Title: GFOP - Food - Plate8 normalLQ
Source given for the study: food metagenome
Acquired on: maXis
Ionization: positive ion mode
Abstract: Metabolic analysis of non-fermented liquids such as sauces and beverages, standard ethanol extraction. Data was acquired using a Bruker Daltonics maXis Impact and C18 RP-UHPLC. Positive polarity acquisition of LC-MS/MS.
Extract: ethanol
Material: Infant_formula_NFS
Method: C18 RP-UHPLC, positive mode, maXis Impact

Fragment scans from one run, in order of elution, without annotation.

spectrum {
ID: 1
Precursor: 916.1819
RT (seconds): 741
89.0607 8.1
109.1000 4.9
133.0829 5.8
137.1027 6.2
144.0763 7.3
151.1042 5.5
151.1474 4.6
175.1481 5.6
189.1575 5.1
245.2308 12.6
246.2277 6.0
263.2373 19.6
264.2455 4.9
307.2642 100.0
308.2667 21.4
309.2763 9.0
321.2401 6.5
587.4950 7.8
641.3578 7.1
657.3638 11.8
658.3759 6.7
663.3300 4.6
663.3729 6.9
663.8761 7.9
701.3824 10.5
773.5532 12.1
774.0505 8.7
774.5568 6.0
794.4808 4.9
794.9868 6.1
795.4849 5.7
912.3022 5.2
912.6528 10.1
914.6378 5.1
916.1830 89.7
}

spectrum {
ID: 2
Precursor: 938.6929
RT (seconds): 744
89.0587 4.0
109.1028 5.3
133.0864 5.2
135.1156 6.2
177.1118 5.8
179.1419 4.5
188.1040 4.4
189.1643 4.3
245.2228 9.8
263.2334 15.9
264.2443 5.1
307.2626 100.0
308.2630 20.3
309.2755 9.8
321.2379 4.4
515.3173 4.6
569.3076 4.5
587.5016 8.2
655.4324 5.6
701.3875 6.8
702.4076 5.4
745.4009 8.3
746.4148 4.1
795.5681 7.0
796.0542 5.6
934.9839 5.5
935.9999 4.8
936.3264 6.4
936.6349 5.6
936.9926 4.9
937.1541 4.6
938.6990 61.0
}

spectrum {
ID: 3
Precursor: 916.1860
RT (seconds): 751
109.1022 7.0
137.1334 7.7
179.1435 5.7
245.2258 13.8
263.2345 22.0
264.2420 10.4
307.2204 7.0
307.2624 85.0
308.2655 24.4
309.2790 8.5
321.2377 5.7
482.3141 6.3
525.2812 5.5
587.5018 8.2
633.4321 7.5
641.3634 7.5
657.3621 12.6
663.3680 7.3
663.8721 7.9
701.3940 12.4
717.4736 6.3
773.5590 5.5
774.0466 8.9
794.4822 6.3
794.9883 8.4
795.4896 5.9
818.2243 5.1
912.6375 8.5
912.9789 8.4
916.1844 100.0
}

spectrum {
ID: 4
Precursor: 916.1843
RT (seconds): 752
95.0802 4.9
144.0760 9.1
151.1507 5.9
163.1530 4.8
189.1615 4.5
245.2264 15.9
263.2370 19.1
307.2638 91.3
308.2654 19.2
309.2752 12.0
482.8224 5.1
525.2945 4.4
587.4973 5.3
633.4246 9.2
641.3491 4.8
657.3637 17.3
658.3702 8.1
663.3689 10.2
701.3947 13.2
702.4030 5.4
773.5483 7.8
774.5422 5.4
794.4881 12.5
794.9783 5.3
819.2267 4.4
912.3233 4.6
912.6390 9.2
912.9744 4.9
916.1840 100.0
}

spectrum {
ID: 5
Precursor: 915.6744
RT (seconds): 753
83.0846 4.8
133.0786 7.1
177.1113 7.3
179.1794 5.1
245.2265 15.5
263.2378 22.7
264.2412 7.1
307.2643 100.0
308.2674 25.1
309.2792 4.9
321.2389 5.1
493.3004 5.7
601.4758 7.1
633.4286 12.2
641.3483 11.4
641.8583 4.9
657.3655 15.1
658.3648 8.8
663.3712 5.7
701.4000 9.3
773.5430 6.3
774.0415 6.6
794.4809 6.5
795.4893 5.0
911.6343 6.1
911.9570 6.0
912.3130 12.4
912.6299 11.6
915.6828 78.3
}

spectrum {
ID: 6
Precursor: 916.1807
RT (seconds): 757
81.0709 4.8
133.0848 9.7
161.1313 5.1
245.2287 7.5
246.2339 4.6
263.2372 34.4
264.2424 4.9
307.2634 79.9
308.2692 15.0
309.2766 4.9
493.3022 6.2
587.4773 8.0
601.4908 6.7
657.3717 8.7
658.3756 7.6
663.3646 5.2
701.3894 11.6
773.5455 7.5
774.0448 4.7
794.4727 5.1
912.3025 6.4
912.6478 8.2
913.5920 4.8
916.1855 100.0
}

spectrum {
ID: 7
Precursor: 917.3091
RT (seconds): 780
95.0856 4.9
133.0863 7.9
137.1353 5.9
195.1201 6.4
245.2262 12.5
263.2384 13.5
264.2413 6.0
307.2623 72.5
308.2644 13.1
309.2722 10.4
321.2423 10.0
493.3101 4.3
541.3710 5.7
587.4987 4.5
601.4800 7.4
633.4313 4.8
633.9260 5.1
634.4321 5.7
641.3517 13.1
641.8524 7.1
657.3661 9.7
658.3647 6.0
663.3621 9.7
663.8650 7.6
701.3938 10.0
702.3951 4.1
773.5643 4.7
774.0335 5.3
794.4822 10.4
794.9756 5.7
915.5922 4.5
915.6808 100.0
917.3098 54.0
}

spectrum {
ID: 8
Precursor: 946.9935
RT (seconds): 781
95.0864 9.2
109.1053 7.3
133.0878 12.9
151.1490 5.5
163.1420 5.2
165.1273 6.6
166.0916 4.9
245.2238 12.3
263.2356 18.0
307.2623 100.0
308.2661 16.8
309.2791 13.4
437.2390 5.1
601.4814 9.2
685.3830 11.3
685.8833 9.5
686.3812 8.1
707.3972 17.6
707.9020 7.6
708.3907 6.8
838.5100 15.1
839.0143 11.1
840.0219 5.3
840.5021 5.0
916.6960 4.9
945.0030 10.6
945.3451 8.7
946.9919 50.5
}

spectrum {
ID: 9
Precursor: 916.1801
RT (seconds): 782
95.0847 5.4
133.0849 12.3
149.1324 4.4
161.1341 7.0
165.1270 8.1
165.1642 4.8
245.2234 18.1
246.2305 6.8
263.2366 25.8
307.2635 94.2
308.2652 19.3
309.2740 7.5
321.2400 6.5
587.4959 8.0
633.4329 4.9
633.9303 4.8
634.4430 5.8
641.3465 5.9
641.8430 5.6
642.3500 4.6
657.3688 15.9
658.3610 4.8
663.3682 13.0
663.8699 11.5
701.3946 13.6
774.0482 4.7
794.4830 11.5
794.9860 8.8
795.4636 5.2
817.8918 4.8
818.2295 4.4
912.2996 6.0
912.6459 6.6
916.1829 100.0
}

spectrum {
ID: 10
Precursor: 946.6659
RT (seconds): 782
89.0613 4.9
133.0849 9.9
137.1317 6.8
177.1127 4.8
193.1601 4.2
245.2263 13.8
263.2386 25.0
264.2419 9.3
281.2494 4.0
307.2639 100.0
308.2664 26.4
561.4888 4.2
601.4913 4.8
613.3389 5.1
685.3813 20.5
685.8792 10.3
686.3856 4.1
707.3937 17.6
707.8828 4.8
708.3958 4.7
794.4858 4.8
838.5070 12.4
839.0087 5.9
839.5007 5.0
847.2449 4.9
944.9934 5.4
946.6607 69.2
}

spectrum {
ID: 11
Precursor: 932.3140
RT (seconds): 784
89.0616 6.4
97.0999 6.1
109.0984 5.1
133.0842 24.8
135.1161 5.5
177.1112 5.6
245.2275 13.8
263.2367 28.3
264.2413 4.6
307.2624 100.0
308.2682 19.6
309.2765 12.9
321.2430 10.3
601.4757 8.5
602.4802 4.7
663.3657 19.0
663.8693 19.8
664.3699 4.9
685.3729 21.5
685.8796 10.4
745.4243 4.8
816.4996 17.1
816.9911 9.3
817.4992 11.3
818.0035 4.7
832.5741 7.9
928.6893 18.6
928.8884 7.5
929.1844 29.5
929.3880 5.9
929.6866 31.1
930.2017 10.2
930.3159 6.5
930.7079 43.7
932.3198 80.6
}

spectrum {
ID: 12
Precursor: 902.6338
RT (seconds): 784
133.0848 9.9
137.1338 4.7
175.1476 4.4
177.1139 5.6
245.2234 12.3
263.2362 19.0
264.2395 5.1
307.2626 100.0
308.2676 20.4
309.2789 4.7
321.2376 5.0
497.3450 4.1
597.3230 4.6
601.4747 5.8
619.3373 10.2
619.8315 5.3
641.3508 13.4
641.8551 8.7
657.3631 6.3
772.4692 13.5
772.9725 5.8
803.2186 4.6
899.8610 4.5
900.6208 4.1
900.9660 7.3
902.6338 72.0
}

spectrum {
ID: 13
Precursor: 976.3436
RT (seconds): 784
89.0621 7.9
123.1167 4.2
133.0882 11.0
137.1316 5.4
144.0760 5.4
177.1118 5.2
188.1007 4.7
225.1847 4.3
245.2257 17.6
263.2360 32.9
281.2483 7.0
307.2633 100.0
308.2683 27.8
309.2780 9.9
311.2901 4.0
601.4794 10.5
729.4054 23.3
729.9080 12.0
730.4037 7.9
751.4136 19.0
751.9217 10.6
752.4185 4.3
787.5207 5.0
816.4985 4.9
882.5304 15.9
883.0345 17.4
883.5493 7.2
972.7087 7.6
973.2130 10.4
973.7188 9.9
974.2269 4.3
974.7327 44.1
976.3431 68.0
}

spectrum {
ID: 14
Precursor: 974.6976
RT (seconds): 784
95.0864 6.8
109.1004 4.2
123.1161 4.2
133.0851 9.7
177.1138 7.3
179.1810 4.8
245.2250 13.1
246.2348 5.9
263.2350 26.3
264.2398 5.1
281.2440 5.9
307.2623 100.0
308.2664 30.3
309.2736 8.3
321.2412 6.8
393.2139 5.0
601.4751 4.9
729.4035 21.7
729.9042 12.6
751.4233 11.7
751.9127 6.0
861.5228 4.4
876.5928 7.9
882.5313 16.1
883.0269 10.5
883.5405 6.7
884.0374 6.6
970.6774 12.7
971.0164 16.2
971.3446 24.5
971.6835 11.0
972.0159 7.9
972.7166 7.3
974.6904 12.5
}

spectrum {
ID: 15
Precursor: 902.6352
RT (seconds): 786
123.1184 5.2
133.0874 13.4
135.1184 5.5
177.1113 5.4
245.2251 15.1
263.2354 22.9
264.2368 4.3
307.2629 100.0
308.2650 22.4
309.2745 11.4
321.2371 6.7
601.4727 7.2
619.3440 12.6
619.8377 7.9
641.3570 19.1
641.8542 8.4
657.3649 4.2
728.4347 4.1
772.4687 17.3
772.9715 11.5
831.5538 4.4
899.6001 4.6
900.1163 5.1
900.3730 7.2
900.9832 6.5
902.6356 99.9
}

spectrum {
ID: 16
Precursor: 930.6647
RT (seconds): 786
133.0872 10.2
144.0768 5.1
147.1182 6.2
161.1309 5.3
245.2251 12.8
246.2267 5.1
263.2363 36.8
264.2425 6.9
307.2621 100.0
308.2649 23.4
321.2408 5.2
601.4814 11.7
663.3663 26.5
663.8713 11.6
664.3680 6.0
685.3779 21.1
685.8809 7.0
686.3803 5.1
701.3962 6.0
816.4935 17.8
816.9972 20.2
817.4940 6.5
832.5635 4.5
926.6623 6.9
926.9831 12.9
927.3360 11.8
927.9770 4.5
928.6901 27.3
928.8813 6.9
}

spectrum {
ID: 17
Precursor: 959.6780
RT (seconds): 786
89.0618 7.3
133.0868 6.7
149.1311 5.7
161.1312 7.3
165.1635 6.3
175.1457 4.8
177.1109 4.8
245.2253 19.6
246.2284 6.3
263.2346 29.8
264.2430 5.6
281.2458 5.7
307.2634 100.0
308.2650 24.9
309.2762 5.8
569.3137 7.2
574.0189 5.2
601.4791 6.2
685.3734 4.6
707.3947 22.8
707.8964 14.9
708.3927 7.9
729.4078 21.5
729.9099 10.9
730.4156 5.7
794.9783 5.7
860.5127 18.8
861.0260 18.2
861.5302 9.7
862.2540 4.7
955.6672 8.8
956.0037 15.9
956.3353 22.9
956.6684 19.3
957.0060 11.3
957.3387 5.8
}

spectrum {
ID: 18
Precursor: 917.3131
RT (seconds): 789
89.0603 7.4
95.0867 5.5
109.0997 5.2
111.0835 5.0
133.0884 8.7
144.0788 5.5
147.1177 5.5
177.1094 5.2
189.1620 6.6
245.2267 22.3
263.2347 22.4
307.2631 80.5
308.2632 25.1
309.2761 5.6
321.2382 11.0
365.1015 4.9
493.3090 6.0
587.4966 6.3
601.4769 9.4
641.3538 19.7
641.8592 12.9
657.3596 6.5
663.3664 22.9
663.8666 9.1
664.3719 5.8
701.3841 5.8
794.4788 15.8
794.9771 12.4
795.4636 5.5
817.5511 7.2
913.8660 5.5
914.1225 5.6
914.3749 9.2
914.5977 5.9
915.6827 55.3
917.3122 100.0
}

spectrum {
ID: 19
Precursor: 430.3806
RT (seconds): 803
136.0870 4.7
164.0827 18.1
165.0903 100.0
166.0944 12.7
205.1210 12.4
430.3801 31.0
}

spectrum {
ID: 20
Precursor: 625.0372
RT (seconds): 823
477.9900 4.1
540.0059 10.4
622.0286 100.0
623.0310 16.9
}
